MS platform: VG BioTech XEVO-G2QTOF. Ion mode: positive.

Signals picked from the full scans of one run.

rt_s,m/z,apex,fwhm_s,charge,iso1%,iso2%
793,97.961,1.3e2,4,-,-,-
793,160.963,1.1e2,4,-,-,-
794,186.983,1.7e2,4,-,-,-
794,96.960,3.6e2,15,-,-,-
795,90.507,1.4e2,6,-,-,-
797,190.962,1.1e2,3,-,-,-
798,241.884,2.4e2,13,-,-,-
798,158.004,1.5e2,7,-,-,-
798,193.933,1.3e2,4,-,-,-
798,145.931,1.9e2,8,-,-,-
798,135.948,1.6e2,4,-,-,-
799,145.925,1.4e2,4,-,-,-
799,234.948,1.1e2,5,-,-,-
799,115.966,1.1e2,6,-,-,-
800,200.989,1.1e2,5,-,-,-
800,154.965,2.4e2,3,-,-,-
800,187.962,1.7e2,12,-,-,-
801,143.963,2.9e2,4,-,-,-
801,275.892,2.4e2,4,-,-,-
801,137.968,1.5e2,3,-,-,-
801,258.887,2.5e2,9,-,-,-
802,169.963,1.5e2,7,-,-,-
802,163.938,2.4e2,8,-,-,-
803,182.959,2.2e2,6,-,-,-
803,199.991,2.0e2,5,-,-,-
803,114.968,1.8e2,9,-,-,-
803,131.971,1.3e2,4,-,-,-
803,184.961,1.3e2,5,-,-,-
803,126.971,1.2e2,5,-,-,-
805,117.936,2.4e2,6,-,-,-
805,186.982,2.3e2,8,-,-,-
806,154.985,1.4e2,3,-,-,-
806,114.972,1.2e2,6,-,-,-
806,161.967,1.1e2,4,-,-,-
807,303.883,2.1e2,6,1,34,-
807,131.968,1.4e2,4,-,-,-
807,171.994,3.1e2,9,-,-,-
808,154.990,2.2e2,3,-,-,-
808,161.971,1.5e2,3,-,-,-
808,128.971,1.5e2,7,-,-,-
810,163.943,2.8e2,4,-,-,-
810,183.987,1.4e2,4,-,-,-
810,111.969,1.4e2,2,-,-,-
810,303.880,1.1e2,3,-,-,-
811,275.888,1.6e2,4,-,-,-
811,180.991,1.1e2,5,-,-,-
811,258.884,2.6e2,7,-,-,-
811,125.962,1.2e2,2,-,-,-
811,131.975,1.1e2,2,-,-,-
811,182.963,3.0e2,12,-,-,-
811,154.990,1.4e2,6,-,-,-
811,89.938,1.3e2,4,-,-,-
812,107.951,2.1e2,5,-,-,-
812,202.948,1.8e2,6,-,-,-
812,180.987,2.1e2,5,-,-,-
812,111.021,1.1e2,3,-,-,-
814,107.949,2.4e2,6,-,-,-
814,263.866,1.4e2,9,-,-,-
814,158.004,1.4e2,5,-,-,-
815,156.967,2.9e2,6,-,-,-
815,135.949,2.8e2,4,-,-,-
815,145.929,3.0e2,1,-,-,-
815,187.959,3.0e2,2,-,-,-
815,153.125,1.4e2,4,-,-,-
815,241.883,1.3e2,4,-,-,-
815,183.983,1.2e2,2,-,-,-
816,154.970,1.6e2,2,-,-,-
816,100.931,1.2e2,6,-,-,-
817,156.964,2.9e2,5,-,-,-
817,186.980,1.9e2,4,-,-,-
818,193.923,1.4e2,5,-,-,-
818,172.956,1.2e2,3,-,-,-
818,133.950,1.1e2,2,-,-,-
818,258.883,2.4e2,4,-,-,-
818,116.947,1.5e2,1,-,-,-
818,172.975,1.4e2,4,-,-,-
818,146.935,3.5e2,5,-,-,-
818,154.966,2.7e2,3,-,-,-
818,139.959,2.2e2,3,-,-,-
819,146.938,2.7e2,8,-,-,-
819,140.996,1.9e2,8,-,-,-
819,100.928,1.2e2,1,-,-,-
819,145.955,1.8e2,5,-,-,-
819,136.950,2.7e2,5,-,-,-
819,112.956,1.4e2,1,-,-,-
820,164.944,2.1e2,5,-,-,-
820,153.129,1.9e2,2,-,-,-
820,193.928,1.1e2,6,-,-,-
820,182.961,2.8e2,4,-,-,-
820,136.953,1.7e2,3,-,-,-
820,303.881,1.5e2,2,-,-,-
820,154.963,1.1e2,4,-,-,-
821,184.983,3.3e2,6,-,-,-
821,145.929,3.0e2,6,-,-,-
821,156.967,1.6e2,5,-,-,-
823,117.935,3.6e2,3,-,-,-
823,161.968,2.4e2,5,-,-,-
823,145.957,2.2e2,2,-,-,-
823,89.505,1.6e2,1,-,-,-
824,258.892,2.2e2,2,-,-,-
